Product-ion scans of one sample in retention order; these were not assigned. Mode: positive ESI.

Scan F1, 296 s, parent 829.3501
829.3497: 999
553.2228: 137
467.1835: 136
367.1283: 134
281.0869: 114
381.1435: 112
471.1788: 103
639.2621: 101
557.2192: 97
385.1390: 81

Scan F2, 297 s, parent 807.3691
155.0470: 999
241.0916: 181
259.1025: 132
173.0590: 131
156.0521: 112
68.9976: 110
327.1335: 75
345.1455: 70
260.1056: 38
157.0511: 35

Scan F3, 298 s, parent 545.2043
315.0638: 999
401.1059: 866
244.0618: 676
333.0751: 620
210.0458: 482
278.0778: 445
321.0990: 420
247.0344: 377
469.1327: 371
176.0304: 359

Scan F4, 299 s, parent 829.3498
829.3481: 999
281.0854: 186
639.2657: 182
467.1897: 167
341.1746: 150
471.1744: 119
385.1368: 105
295.1025: 102
453.1669: 95
725.2979: 94

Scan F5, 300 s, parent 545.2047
315.0636: 999
401.1044: 957
333.0752: 601
244.0622: 531
210.0469: 520
278.0772: 478
321.0977: 419
469.1352: 384
247.0342: 383
487.1451: 380

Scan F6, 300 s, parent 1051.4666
155.0468: 999
241.0916: 309
259.1026: 152
345.1441: 125
327.1329: 114
173.0592: 94
156.0506: 93
431.1840: 69
68.9984: 60
242.0947: 54

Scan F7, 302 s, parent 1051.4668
155.0468: 999
241.0910: 256
259.1046: 155
327.1327: 127
345.1462: 104
156.0501: 85
173.0590: 71
328.1350: 63
68.9988: 55
242.0995: 36

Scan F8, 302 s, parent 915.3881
915.3881: 999
553.2260: 82
467.1862: 81
557.2190: 62
367.1286: 60
471.1790: 60
639.2614: 59
381.1428: 49
281.0871: 47
725.3033: 43

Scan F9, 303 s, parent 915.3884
915.3880: 999
553.2248: 97
467.1843: 94
557.2189: 80
639.2635: 76
367.1282: 71
471.1805: 67
281.0873: 66
643.2572: 63
725.3007: 58

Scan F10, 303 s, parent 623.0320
540.0036: 999
623.0318: 825
477.9853: 378
558.0142: 332
475.9890: 239
393.9635: 232
455.9820: 205
413.9702: 149
415.9668: 139
331.9440: 121

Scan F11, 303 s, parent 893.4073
155.0468: 999
241.0914: 193
173.0592: 135
259.1030: 90
156.0511: 78
68.9984: 74
345.1453: 68
327.1352: 41
242.0941: 29
187.0761: 25

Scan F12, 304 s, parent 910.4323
155.0473: 999
467.1850: 509
639.2631: 501
553.2249: 500
557.2179: 438
725.3035: 390
367.1273: 388
381.1438: 367
453.1671: 349
281.0866: 321

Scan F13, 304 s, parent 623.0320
540.0040: 999
623.0317: 799
477.9857: 422
558.0156: 373
475.9896: 242
393.9639: 241
455.9825: 231
413.9705: 170
415.9672: 153
331.9438: 123

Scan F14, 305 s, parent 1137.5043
155.0469: 999
241.0912: 327
327.1336: 147
259.1033: 142
345.1447: 135
173.0596: 105
156.0506: 85
431.1846: 69
68.9983: 60
242.0947: 43

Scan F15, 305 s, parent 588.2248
315.0650: 999
401.1051: 933
333.0753: 614
244.0624: 596
469.1334: 481
210.0452: 428
321.0996: 404
487.1450: 373
155.0468: 335
278.0778: 317

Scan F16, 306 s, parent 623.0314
540.0033: 999
623.0313: 773
477.9848: 391
558.0151: 306
393.9628: 249
475.9890: 211
455.9827: 203
413.9707: 157
415.9654: 127
331.9446: 118

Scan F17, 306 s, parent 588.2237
315.0641: 999
401.1042: 946
333.0738: 632
278.0767: 463
321.0978: 428
244.0638: 411
487.1448: 390
210.0464: 359
469.1347: 335
364.1204: 269

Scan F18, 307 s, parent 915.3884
915.3918: 999
381.1512: 195
467.1780: 123
557.2144: 114
811.3416: 98
725.3083: 95
639.2652: 93
281.0875: 91
471.1775: 91
553.2014: 70

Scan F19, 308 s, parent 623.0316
540.0042: 999
623.0314: 786
477.9852: 393
558.0137: 326
393.9635: 257
475.9897: 249
455.9823: 226
413.9708: 163
415.9663: 147
331.9442: 144

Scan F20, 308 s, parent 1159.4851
1159.4850: 999
155.0469: 80
625.2488: 57
539.2079: 51
453.1696: 47
711.2836: 41
729.2981: 40
643.2611: 39
797.3209: 37
557.2198: 35

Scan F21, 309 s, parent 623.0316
540.0036: 999
623.0314: 794
477.9855: 396
558.0152: 355
393.9638: 250
475.9890: 221
455.9825: 203
413.9709: 163
415.9666: 140
331.9432: 134

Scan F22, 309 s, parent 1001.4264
1001.4261: 999
639.2624: 56
725.3021: 55
553.2256: 53
557.2165: 46
643.2557: 39
155.0465: 39
467.1843: 38
453.1680: 33
367.1295: 33

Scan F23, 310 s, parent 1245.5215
1245.5225: 999
155.0470: 87
711.2836: 37
797.3310: 35
625.2463: 35
883.3620: 31
729.2958: 30
241.0913: 27
539.2050: 26
453.1661: 21

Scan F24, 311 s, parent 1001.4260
1001.4257: 999
639.2620: 78
553.2230: 72
557.2196: 64
643.2577: 57
725.3005: 54
467.1859: 51
811.3400: 43
729.2978: 40
897.3779: 39

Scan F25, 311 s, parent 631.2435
401.1055: 999
315.0630: 737
469.1353: 603
487.1437: 537
155.0471: 448
333.0756: 415
321.0977: 385
278.0771: 383
244.0618: 367
364.1196: 320

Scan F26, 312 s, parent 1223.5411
155.0469: 999
241.0914: 333
327.1330: 175
345.1447: 141
259.1032: 123
173.0590: 91
156.0503: 74
431.1847: 70
242.0946: 54
68.9985: 54

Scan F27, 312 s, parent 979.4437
155.0469: 999
241.0908: 310
259.1038: 139
173.0589: 101
345.1453: 87
156.0508: 74
68.9983: 63
431.1840: 57
242.0937: 53
327.1332: 43

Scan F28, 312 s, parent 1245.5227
1245.5225: 999
155.0463: 56
539.2066: 45
711.2856: 42
797.3251: 42
625.2475: 36
729.2964: 34
883.3628: 33
643.2588: 31
453.1689: 27

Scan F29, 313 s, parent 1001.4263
1001.4259: 999
639.2649: 80
553.2252: 67
367.1279: 60
557.2215: 60
643.2582: 55
467.1841: 54
725.3013: 52
729.2961: 48
811.3393: 44

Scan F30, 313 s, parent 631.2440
401.1042: 999
315.0630: 650
469.1345: 487
487.1430: 426
321.0979: 397
333.0763: 298
155.0465: 271
573.1790: 271
281.0858: 267
555.1752: 261

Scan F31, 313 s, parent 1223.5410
155.0470: 999
241.0910: 306
327.1335: 153
345.1443: 130
259.1024: 118
431.1852: 88
173.0596: 84
156.0507: 78
413.1723: 49
68.9985: 47

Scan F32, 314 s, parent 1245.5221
1245.5226: 999
797.3232: 50
155.0471: 47
539.2081: 44
625.2467: 36
729.3019: 35
969.3948: 34
453.1744: 34
883.3642: 33
643.2568: 32

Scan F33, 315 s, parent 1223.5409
155.0463: 999
241.0921: 345
327.1320: 185
345.1457: 99
156.0507: 96
259.1032: 89
173.0585: 63
328.1403: 55
413.1731: 51
68.9978: 45

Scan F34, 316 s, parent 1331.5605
1331.5603: 999
155.0471: 56
711.2822: 31
797.3251: 27
729.2962: 24
883.3604: 22
969.3974: 22
625.2440: 21
539.2108: 19
241.0907: 17

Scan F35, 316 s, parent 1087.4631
1087.4628: 999
639.2635: 49
643.2568: 40
725.3014: 37
553.2250: 34
729.2936: 33
557.2159: 29
811.3379: 28
467.1839: 23
897.3763: 22

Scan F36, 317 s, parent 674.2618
401.1048: 999
315.0637: 598
155.0476: 515
487.1436: 488
469.1323: 456
333.0769: 407
573.1851: 317
555.1721: 295
364.1197: 270
281.0862: 270

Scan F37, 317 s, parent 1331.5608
1331.5590: 999
155.0469: 70
797.3206: 38
625.2494: 37
711.2854: 35
539.2068: 33
453.1687: 31
729.2969: 30
883.3693: 27
901.3732: 25

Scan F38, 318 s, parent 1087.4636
1087.4637: 999
639.2625: 67
553.2213: 53
725.2990: 50
811.3411: 45
643.2582: 39
467.1839: 34
729.2962: 32
557.2182: 31
367.1285: 29

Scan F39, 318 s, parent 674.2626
401.1057: 999
315.0650: 631
155.0473: 602
487.1448: 560
281.0861: 541
333.0774: 510
469.1356: 430
278.0784: 408
555.1721: 394
573.1852: 382

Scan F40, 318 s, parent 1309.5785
155.0469: 999
241.0911: 380
327.1334: 236
345.1447: 158
259.1035: 122
431.1858: 82
173.0594: 81
413.1727: 79
156.0503: 72
242.0932: 50

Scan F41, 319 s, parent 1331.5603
1331.5588: 999
155.0461: 60
625.2476: 47
711.2852: 43
539.2092: 39
797.3242: 35
883.3591: 35
815.3387: 29
367.1283: 25
241.0921: 24

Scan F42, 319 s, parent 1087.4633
1087.4617: 999
639.2636: 66
725.3039: 56
553.2256: 46
643.2626: 46
811.3428: 42
729.2937: 37
557.2189: 37
367.1288: 34
453.1679: 33

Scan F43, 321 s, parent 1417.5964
1417.5968: 999
155.0470: 53
797.3203: 24
883.3625: 23
241.0904: 23
711.2839: 22
625.2493: 21
815.3395: 19
453.1683: 18
987.4142: 18

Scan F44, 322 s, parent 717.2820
401.1054: 999
155.0471: 807
487.1445: 574
469.1344: 534
315.0649: 453
555.1722: 449
573.1832: 411
281.0862: 329
717.2807: 311
321.0973: 299

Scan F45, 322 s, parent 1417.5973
1417.5972: 999
155.0470: 59
797.3251: 35
539.2083: 35
711.2846: 30
969.4000: 29
241.0911: 25
883.3636: 25
625.2466: 24
901.3742: 24

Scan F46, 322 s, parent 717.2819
155.0469: 999
401.1065: 984
469.1335: 775
487.1457: 601
315.0633: 518
555.1718: 456
367.1274: 362
333.0786: 360
321.0993: 358
407.1389: 352

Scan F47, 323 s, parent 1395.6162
155.0468: 999
241.0913: 426
327.1331: 228
259.1031: 151
345.1446: 142
431.1845: 97
413.1737: 89
173.0594: 85
156.0509: 80
242.0945: 54

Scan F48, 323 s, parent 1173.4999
1173.5011: 999
729.2968: 36
639.2620: 35
811.3375: 34
725.3008: 33
553.2256: 32
815.3369: 29
643.2582: 26
983.4133: 24
901.3680: 23

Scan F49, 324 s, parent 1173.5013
1173.5011: 999
725.3035: 51
553.2249: 50
643.2574: 42
729.2971: 41
811.3386: 40
639.2650: 39
897.3806: 30
557.2144: 29
155.0471: 28

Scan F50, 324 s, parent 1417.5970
1417.5964: 999
155.0471: 75
625.2448: 44
797.3256: 40
969.4009: 35
711.2866: 30
883.3635: 26
901.3757: 25
815.3287: 23
241.0910: 22

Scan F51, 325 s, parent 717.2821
401.1043: 999
469.1315: 896
315.0644: 723
155.0469: 720
367.1279: 552
555.1702: 490
487.1467: 454
573.1861: 430
364.1199: 396
625.2456: 384

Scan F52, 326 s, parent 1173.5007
1173.5006: 999
811.3359: 49
729.2955: 45
643.2575: 44
725.3050: 44
553.2245: 44
453.1675: 41
815.3353: 39
639.2621: 39
557.2208: 39

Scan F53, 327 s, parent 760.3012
155.0466: 999
401.1038: 838
367.1279: 724
453.1665: 560
539.2109: 510
281.0865: 481
487.1440: 470
469.1347: 459
555.1720: 424
625.2461: 415

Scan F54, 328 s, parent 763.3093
763.3087: 999
155.0466: 318
401.1049: 292
469.1336: 194
760.3005: 188
281.0857: 166
367.1285: 165
487.1466: 152
573.1857: 147
555.1733: 145

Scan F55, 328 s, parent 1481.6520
155.0469: 999
241.0914: 479
327.1329: 307
345.1453: 202
259.1038: 151
413.1739: 151
431.1866: 120
499.2131: 91
156.0509: 82
173.0595: 79

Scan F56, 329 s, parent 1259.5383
1259.5380: 999
639.2628: 47
725.3014: 46
815.3359: 41
643.2586: 40
729.2957: 38
811.3387: 38
897.3799: 38
553.2230: 34
367.1279: 32

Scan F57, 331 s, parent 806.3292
806.3271: 999
155.0469: 330
401.1060: 205
367.1283: 170
487.1444: 158
469.1338: 148
555.1738: 140
453.1694: 135
281.0866: 135
539.2053: 115

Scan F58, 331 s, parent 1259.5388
1259.5380: 999
639.2629: 59
897.3802: 53
811.3382: 46
643.2515: 43
725.2975: 42
155.0464: 40
815.3397: 36
1069.4603: 36
983.4244: 32

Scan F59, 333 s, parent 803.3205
155.0465: 999
367.1273: 679
281.0850: 659
453.1713: 580
401.1068: 545
469.1317: 530
711.2849: 515
803.3174: 384
539.2087: 380
555.1747: 376

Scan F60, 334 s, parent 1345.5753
1345.5757: 999
983.4106: 41
643.2613: 36
811.3401: 36
897.3790: 35
815.3381: 34
901.3749: 32
639.2644: 28
557.2229: 27
553.2191: 26

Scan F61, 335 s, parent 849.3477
849.3468: 999
155.0470: 279
367.1286: 192
453.1682: 161
401.1040: 152
281.0868: 125
539.2073: 112
469.1335: 107
625.2465: 107
555.1741: 101

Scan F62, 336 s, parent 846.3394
155.0470: 999
367.1273: 604
469.1367: 471
453.1693: 460
281.0861: 416
487.1422: 388
539.2093: 371
711.2830: 355
625.2468: 344
173.0587: 342

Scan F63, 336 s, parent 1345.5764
1345.5769: 999
811.3417: 62
897.3875: 44
815.3368: 43
155.0482: 39
729.2881: 38
1159.4833: 34
639.2589: 33
726.3041: 31
725.2974: 28

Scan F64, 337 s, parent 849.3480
849.3483: 999
155.0467: 303
367.1294: 192
401.1039: 170
281.0869: 159
299.2453: 155
539.2083: 153
453.1694: 143
555.1752: 114
711.2842: 111

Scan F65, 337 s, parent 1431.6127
1431.6122: 999
725.3037: 40
811.3342: 38
897.3779: 34
983.4078: 29
155.0465: 27
1155.4872: 23
987.4088: 21
729.2971: 20
1327.5675: 20

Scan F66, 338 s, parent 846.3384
299.2456: 999
155.0466: 390
367.1285: 337
711.2874: 281
453.1702: 275
281.0859: 266
539.2070: 240
385.1412: 228
797.3148: 171
754.3090: 152

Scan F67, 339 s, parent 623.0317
540.0038: 999
623.0316: 770
477.9856: 360
558.0156: 334
475.9900: 245
393.9639: 230
455.9835: 208
413.9705: 168
415.9662: 152
331.9439: 137

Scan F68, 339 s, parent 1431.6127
1431.6152: 999
901.3691: 46
811.3377: 42
155.0483: 38
983.4100: 29
1069.4414: 28
729.2987: 26
725.2972: 26
1073.4464: 25
898.3754: 24

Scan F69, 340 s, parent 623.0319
540.0035: 999
623.0315: 799
477.9854: 363
558.0153: 346
475.9895: 228
393.9642: 216
455.9824: 207
415.9657: 142
413.9705: 140
331.9436: 126

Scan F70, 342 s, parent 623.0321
540.0040: 999
623.0316: 759
477.9857: 425
558.0153: 358
393.9637: 263
475.9899: 227
455.9840: 206
413.9706: 158
415.9673: 134
331.9440: 130

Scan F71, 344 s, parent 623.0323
540.0040: 999
623.0316: 816
477.9852: 375
558.0153: 335
475.9894: 229
393.9633: 207
455.9819: 195
413.9701: 144
331.9430: 131
415.9669: 120

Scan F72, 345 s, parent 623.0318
540.0034: 999
623.0316: 862
477.9854: 365
558.0148: 322
393.9641: 244
475.9893: 221
455.9826: 184
413.9703: 146
415.9673: 137
331.9434: 124

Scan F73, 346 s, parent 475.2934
251.0323: 999
307.0981: 776
363.1629: 559
308.1022: 214
252.0359: 147
364.1679: 127
309.1058: 36
365.1738: 32
419.2291: 26
269.0463: 21

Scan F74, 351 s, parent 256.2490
256.2491: 999
102.0616: 102
88.0439: 76
116.0795: 52
172.1464: 27
74.0272: 24
144.1169: 24
158.1301: 21
97.0331: 20
95.0534: 19

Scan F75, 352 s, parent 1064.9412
1064.9421: 999
155.0476: 330
539.2110: 96
241.0892: 78
711.2843: 71
797.3218: 64
969.3954: 55
299.0955: 50
797.8302: 48
453.1718: 46

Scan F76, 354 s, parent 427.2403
311.2821: 999
312.2891: 132
315.1078: 106
427.2409: 79
325.3026: 62
301.1270: 49
81.0382: 43

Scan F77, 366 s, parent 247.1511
124.0602: 999
148.0653: 348
120.0539: 293
154.0493: 95
125.0648: 89
107.0281: 77
165.0923: 56
103.0251: 48

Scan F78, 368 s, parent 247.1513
124.0602: 999
148.0620: 262
120.0537: 156
165.0933: 113
83.0279: 107
154.0524: 96
98.0307: 76
107.0315: 48
245.1944: 47

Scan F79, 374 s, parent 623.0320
540.0043: 999
623.0317: 723
477.9854: 408
558.0147: 326
475.9901: 269
393.9643: 255
455.9832: 232
413.9697: 174
331.9439: 148
415.9659: 139

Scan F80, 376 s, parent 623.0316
540.0043: 999
623.0323: 776
477.9855: 412
558.0156: 349
475.9908: 252
393.9632: 235
455.9825: 202
413.9709: 149
331.9442: 140
415.9668: 134

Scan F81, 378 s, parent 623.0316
540.0040: 999
623.0316: 769
477.9855: 396
558.0143: 330
393.9635: 259
475.9898: 259
455.9828: 206
413.9710: 158
331.9436: 141
415.9660: 138

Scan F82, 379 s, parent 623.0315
540.0035: 999
623.0317: 699
477.9857: 368
558.0146: 322
393.9633: 247
475.9897: 239
455.9828: 200
413.9710: 157
415.9659: 152
331.9431: 134

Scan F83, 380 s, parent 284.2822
284.2823: 999
88.0440: 129
102.0615: 108
116.0772: 37
83.0502: 25
107.0558: 24
214.2007: 23
130.0973: 22
134.0688: 22
186.1668: 21

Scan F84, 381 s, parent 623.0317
540.0037: 999
623.0313: 750
477.9846: 392
558.0147: 322
393.9640: 237
475.9905: 194
455.9824: 191
415.9673: 137
413.9710: 130
331.9440: 126

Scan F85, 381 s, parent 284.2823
284.2827: 999
88.0436: 143
102.0610: 75
282.2643: 50
93.0396: 38
135.0906: 35

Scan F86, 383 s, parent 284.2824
284.2811: 999
88.0445: 131
102.0618: 80
116.0786: 49
100.0442: 30
107.0578: 24
282.2072: 23
186.1618: 21
130.0967: 20
172.1495: 19

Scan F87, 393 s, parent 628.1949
355.0606: 999
299.0490: 564
284.9962: 473
223.0464: 471
356.0635: 299
359.0200: 295
357.0607: 290
225.0272: 249
300.0511: 168
224.0484: 149

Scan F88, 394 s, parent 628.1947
355.0614: 999
223.0478: 733
299.0501: 692
284.9979: 619
356.0614: 479
225.0277: 417
359.0209: 270
357.0580: 243
300.0521: 226
224.0467: 215

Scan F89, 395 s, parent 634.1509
634.1472: 999
357.0572: 300
358.0573: 282
225.0443: 158
301.0486: 146
361.0189: 140
356.0620: 135
284.9957: 128
286.9945: 111
224.0451: 107

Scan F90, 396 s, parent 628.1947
355.0609: 999
299.0494: 699
223.0461: 635
284.9988: 472
356.0609: 429
225.0292: 364
359.0212: 322
357.0591: 320
300.0511: 207
625.0401: 202

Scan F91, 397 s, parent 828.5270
495.4368: 999
162.0527: 394
496.4429: 386
767.4813: 89
497.4448: 70
299.2475: 63
97.0701: 45
828.5278: 43
285.2255: 33
163.0581: 33

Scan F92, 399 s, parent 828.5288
495.4364: 999
496.4393: 466
162.0547: 306
285.2304: 105
767.4790: 87
497.4411: 87
828.5322: 56
299.2478: 45
163.0565: 35
211.1887: 34

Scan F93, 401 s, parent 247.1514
124.0599: 999
148.0625: 275
120.0534: 127
165.0928: 97
107.0303: 90
154.0495: 67
125.0626: 67
83.0282: 53
149.0660: 37
206.1219: 29

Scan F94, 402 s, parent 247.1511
124.0603: 999
148.0626: 273
120.0535: 117
107.0317: 114
165.0900: 54
189.0925: 50
125.0629: 48
83.0272: 46
154.0514: 41
149.0604: 27

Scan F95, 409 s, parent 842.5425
509.4536: 999
510.4569: 349
162.0538: 346
511.4591: 74
285.2313: 72
299.2473: 52
842.5435: 38

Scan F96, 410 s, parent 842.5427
509.4535: 999
510.4568: 375
162.0536: 344
285.2296: 77
299.2463: 71
511.4606: 71
842.5411: 42
163.0563: 25
144.0412: 21
123.0894: 20

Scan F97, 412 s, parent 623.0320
540.0040: 999
623.0315: 737
477.9850: 406
558.0147: 309
475.9901: 245
393.9635: 241
455.9833: 213
413.9705: 163
415.9670: 139
331.9444: 119

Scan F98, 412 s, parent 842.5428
509.4533: 999
162.0535: 339
510.4573: 318
511.4608: 67
285.2299: 65
299.2468: 61
842.5446: 35
163.0570: 26
144.0405: 23

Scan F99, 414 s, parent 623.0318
540.0041: 999
623.0319: 758
477.9853: 386
558.0153: 336
393.9642: 248
475.9901: 233
455.9828: 213
413.9706: 148
331.9440: 142
415.9670: 135

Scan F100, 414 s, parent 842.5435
509.4539: 999
510.4574: 342
162.0535: 335
299.2460: 69
511.4578: 65
285.2293: 60
842.5399: 38

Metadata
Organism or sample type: Bacillus sp.
Instrument: impact HD
Study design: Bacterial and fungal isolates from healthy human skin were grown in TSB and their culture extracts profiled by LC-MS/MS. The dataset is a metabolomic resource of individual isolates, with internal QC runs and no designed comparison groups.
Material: culture extract of skin isolate
Extract: SPE HLB, 100% MeOH elution
Setting: human skin isolate
Medium: TSB
Dataset: Human Skin Microbiome Isolates
